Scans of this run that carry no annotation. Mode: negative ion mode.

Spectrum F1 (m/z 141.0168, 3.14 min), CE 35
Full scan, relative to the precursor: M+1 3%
#m/z|Abund
59.0135|100

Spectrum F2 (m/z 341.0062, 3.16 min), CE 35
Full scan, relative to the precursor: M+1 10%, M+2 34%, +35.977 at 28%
#m/z|Abund
135.0308|100
267.0732|76

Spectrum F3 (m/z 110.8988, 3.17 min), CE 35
#m/z|Abund
53.4811|24
54.2302|25
63.4587|27
67.0296|100
69.8337|27
87.1770|22
93.7673|24
96.2287|24

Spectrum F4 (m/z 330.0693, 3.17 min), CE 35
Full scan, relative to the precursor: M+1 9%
#m/z|Abund
61.9880|100
108.9016|13

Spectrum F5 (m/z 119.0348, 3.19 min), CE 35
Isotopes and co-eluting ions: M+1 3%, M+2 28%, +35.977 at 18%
#m/z|Abund
59.0135|100

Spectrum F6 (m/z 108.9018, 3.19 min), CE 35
#m/z|Abund
57.5315|85
61.5550|75
68.6165|78
79.7619|77
93.0428|87
108.9017|100

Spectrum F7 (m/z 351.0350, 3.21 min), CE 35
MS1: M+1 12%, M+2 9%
#m/z|Abund
135.0308|100
267.0731|66

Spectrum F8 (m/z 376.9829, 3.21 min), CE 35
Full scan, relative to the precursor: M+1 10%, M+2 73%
#m/z|Abund
108.9016|100
135.0309|9
267.0730|18

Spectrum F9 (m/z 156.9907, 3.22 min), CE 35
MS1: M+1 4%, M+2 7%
#m/z|Abund
59.0135|100

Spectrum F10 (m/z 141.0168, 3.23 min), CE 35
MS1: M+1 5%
#m/z|Abund
59.0135|100

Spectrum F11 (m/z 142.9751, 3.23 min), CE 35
#m/z|Abund
59.0135|100

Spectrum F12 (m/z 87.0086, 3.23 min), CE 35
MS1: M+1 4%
#m/z|Abund
53.2230|87
62.7569|84
63.0395|86
71.4593|88
73.5452|100
79.1148|94

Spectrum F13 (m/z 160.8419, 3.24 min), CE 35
#m/z|Abund
51.3390|12
55.4742|13
55.8035|12
59.0134|23
62.4873|13
65.1592|14
69.5209|16
84.2376|13
138.3634|13
160.8417|100

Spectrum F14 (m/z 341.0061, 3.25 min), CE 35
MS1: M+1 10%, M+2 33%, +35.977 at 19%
#m/z|Abund
135.0308|100
267.0732|82

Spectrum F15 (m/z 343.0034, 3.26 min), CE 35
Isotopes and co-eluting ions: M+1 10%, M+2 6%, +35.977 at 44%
#m/z|Abund
135.0308|100
267.0732|81
268.0767|4
283.2643|18

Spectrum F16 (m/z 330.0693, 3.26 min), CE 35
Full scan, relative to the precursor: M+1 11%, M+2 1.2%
#m/z|Abund
61.9880|100
108.9016|5

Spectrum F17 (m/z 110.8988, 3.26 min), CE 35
#m/z|Abund
61.0828|37
66.0345|34
67.0297|100
70.9494|30
105.9075|35

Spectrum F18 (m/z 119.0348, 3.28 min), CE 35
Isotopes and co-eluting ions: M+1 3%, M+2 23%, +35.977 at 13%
#m/z|Abund
59.0135|100

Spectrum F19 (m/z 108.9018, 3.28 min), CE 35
#m/z|Abund
53.0237|79
55.3957|100
86.4960|80
92.5057|91

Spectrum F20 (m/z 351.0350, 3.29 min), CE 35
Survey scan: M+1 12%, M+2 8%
#m/z|Abund
135.0308|100
267.0731|88

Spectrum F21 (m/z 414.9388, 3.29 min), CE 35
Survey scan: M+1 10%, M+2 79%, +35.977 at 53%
#m/z|Abund
108.9014|10
135.0308|67
241.8625|4
267.0731|100
341.0068|8
347.3953|4

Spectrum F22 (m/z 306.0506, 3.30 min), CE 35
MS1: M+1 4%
#m/z|Abund
61.9878|5
135.0308|100
136.0276|15
136.0340|53
267.0729|22
268.0768|76
276.7458|4
284.1758|5

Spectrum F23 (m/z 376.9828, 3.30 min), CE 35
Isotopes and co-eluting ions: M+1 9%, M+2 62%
#m/z|Abund
108.9016|100
135.0310|11
267.0729|21

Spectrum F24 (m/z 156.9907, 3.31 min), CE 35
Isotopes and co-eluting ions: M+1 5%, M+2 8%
#m/z|Abund
59.0135|100

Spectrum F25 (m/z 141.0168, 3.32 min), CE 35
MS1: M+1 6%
#m/z|Abund
59.0135|100

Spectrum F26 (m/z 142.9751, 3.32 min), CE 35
#m/z|Abund
59.0135|100

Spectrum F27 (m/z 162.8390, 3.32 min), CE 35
#m/z|Abund
61.9880|13
87.8793|10
96.0087|12
162.8386|100

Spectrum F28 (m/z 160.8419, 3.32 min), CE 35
#m/z|Abund
59.0134|37
60.0166|17
74.0242|33
87.0083|39
139.1786|18
146.9401|14
160.8417|100

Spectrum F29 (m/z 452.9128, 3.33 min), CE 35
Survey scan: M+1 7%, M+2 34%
#m/z|Abund
75.9630|4
108.9015|36
110.8986|74
135.0307|25
184.8310|13
267.0733|100
341.0052|12
343.0022|6
374.9098|5

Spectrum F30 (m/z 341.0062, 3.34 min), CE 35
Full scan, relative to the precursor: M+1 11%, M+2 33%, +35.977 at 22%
#m/z|Abund
135.0308|100
267.0732|78

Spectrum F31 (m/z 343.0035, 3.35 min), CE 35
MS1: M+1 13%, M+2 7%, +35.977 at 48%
#m/z|Abund
135.0308|100
136.0337|5
267.0732|87
283.2635|27

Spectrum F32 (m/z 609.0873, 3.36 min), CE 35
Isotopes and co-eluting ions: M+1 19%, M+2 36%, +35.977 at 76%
#m/z|Abund
135.0308|31
267.0732|100
341.0055|21

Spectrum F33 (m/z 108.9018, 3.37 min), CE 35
#m/z|Abund
52.8287|95
53.5885|85
55.8758|79
62.3612|91
68.9177|83
79.9139|100

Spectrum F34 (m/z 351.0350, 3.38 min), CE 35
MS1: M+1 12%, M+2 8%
#m/z|Abund
135.0308|100
267.0731|81

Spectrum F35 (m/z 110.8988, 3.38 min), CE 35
#m/z|Abund
61.0002|77
62.5882|100
69.0385|74
69.1232|94
87.6173|76
100.4533|97
102.4008|75

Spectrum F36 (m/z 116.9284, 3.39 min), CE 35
#m/z|Abund
59.0134|51
73.0292|100
75.0081|17
99.9253|91
116.9279|52

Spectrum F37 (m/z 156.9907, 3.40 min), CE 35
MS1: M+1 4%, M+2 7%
#m/z|Abund
59.0135|100

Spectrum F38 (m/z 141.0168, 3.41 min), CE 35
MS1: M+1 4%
#m/z|Abund
59.0135|100

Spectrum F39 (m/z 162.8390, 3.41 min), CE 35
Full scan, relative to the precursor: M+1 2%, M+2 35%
#m/z|Abund
58.0548|16
61.9879|20
89.0478|14
162.8386|100

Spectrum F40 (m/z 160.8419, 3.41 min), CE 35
#m/z|Abund
59.0134|28
74.0243|39
98.0243|12
118.1221|13
160.8417|100

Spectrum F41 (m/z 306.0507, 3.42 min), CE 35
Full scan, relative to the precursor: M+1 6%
#m/z|Abund
61.9879|6
89.0817|4
122.8602|5
135.0308|100
136.0279|15
136.0340|62
178.1821|4
254.0542|6
267.0732|26
268.0767|85

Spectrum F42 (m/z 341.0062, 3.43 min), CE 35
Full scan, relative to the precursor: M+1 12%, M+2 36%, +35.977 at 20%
#m/z|Abund
135.0308|100
267.0732|75

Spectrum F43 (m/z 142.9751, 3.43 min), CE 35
#m/z|Abund
59.0135|100

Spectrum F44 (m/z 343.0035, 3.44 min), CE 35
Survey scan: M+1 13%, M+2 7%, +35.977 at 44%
#m/z|Abund
135.0308|100
267.0732|84
268.0764|5
283.2641|16

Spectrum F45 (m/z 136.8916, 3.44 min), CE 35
#m/z|Abund
78.8803|10
93.0341|40
93.0454|14
99.9253|40
136.8914|100

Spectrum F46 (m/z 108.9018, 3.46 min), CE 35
#m/z|Abund
66.5960|100
70.5369|95
73.4517|98
77.4953|91
105.4030|95

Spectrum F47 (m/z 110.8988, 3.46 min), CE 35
#m/z|Abund
52.4096|95
60.7527|99
64.0813|99
79.7030|100
90.1174|98

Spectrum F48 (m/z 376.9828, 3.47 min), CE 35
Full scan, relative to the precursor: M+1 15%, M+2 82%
#m/z|Abund
108.9016|100
135.0307|13
267.0733|21

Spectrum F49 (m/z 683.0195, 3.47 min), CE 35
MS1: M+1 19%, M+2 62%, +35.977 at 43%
#m/z|Abund
108.9013|10
135.0309|22
267.0731|100
341.0048|21
573.1089|4

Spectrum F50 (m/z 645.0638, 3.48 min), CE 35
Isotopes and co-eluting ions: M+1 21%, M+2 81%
#m/z|Abund
108.9015|100
135.0306|11
267.0730|62
277.0880|4
341.0056|35
403.7060|5

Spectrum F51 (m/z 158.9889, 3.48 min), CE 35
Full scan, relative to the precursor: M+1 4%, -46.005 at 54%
#m/z|Abund
59.0135|100
61.0176|5

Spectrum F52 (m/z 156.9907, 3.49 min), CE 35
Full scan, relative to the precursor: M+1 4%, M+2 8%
#m/z|Abund
59.0135|100

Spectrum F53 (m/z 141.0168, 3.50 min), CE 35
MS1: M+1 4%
#m/z|Abund
59.0135|100

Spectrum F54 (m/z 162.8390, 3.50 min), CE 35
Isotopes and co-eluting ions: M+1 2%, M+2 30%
#m/z|Abund
51.1018|14
53.2007|12
55.2611|12
59.4731|13
60.4122|15
66.3163|13
82.4092|14
90.6584|14
92.2737|12
162.8386|100

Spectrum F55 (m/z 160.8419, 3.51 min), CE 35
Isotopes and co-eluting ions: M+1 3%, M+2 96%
#m/z|Abund
59.0133|34
60.9740|15
75.9613|13
87.0083|17
149.9797|20
160.8416|100

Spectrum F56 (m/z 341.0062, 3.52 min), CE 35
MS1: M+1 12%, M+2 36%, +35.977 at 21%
#m/z|Abund
135.0308|100
267.0732|75

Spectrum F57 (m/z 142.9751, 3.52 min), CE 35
#m/z|Abund
59.0135|100

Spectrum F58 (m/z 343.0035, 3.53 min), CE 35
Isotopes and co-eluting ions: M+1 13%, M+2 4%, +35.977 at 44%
#m/z|Abund
135.0308|100
267.0731|75
283.2642|19

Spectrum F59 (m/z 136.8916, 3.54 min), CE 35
#m/z|Abund
93.0340|24
93.0454|11
96.1148|9
99.9252|41
136.8913|100

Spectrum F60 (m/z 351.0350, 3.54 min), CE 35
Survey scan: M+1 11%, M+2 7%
#m/z|Abund
135.0308|100
267.0731|80

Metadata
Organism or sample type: Vibrio cholerae
MS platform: Thermo Fusion Orbitrap
Sample: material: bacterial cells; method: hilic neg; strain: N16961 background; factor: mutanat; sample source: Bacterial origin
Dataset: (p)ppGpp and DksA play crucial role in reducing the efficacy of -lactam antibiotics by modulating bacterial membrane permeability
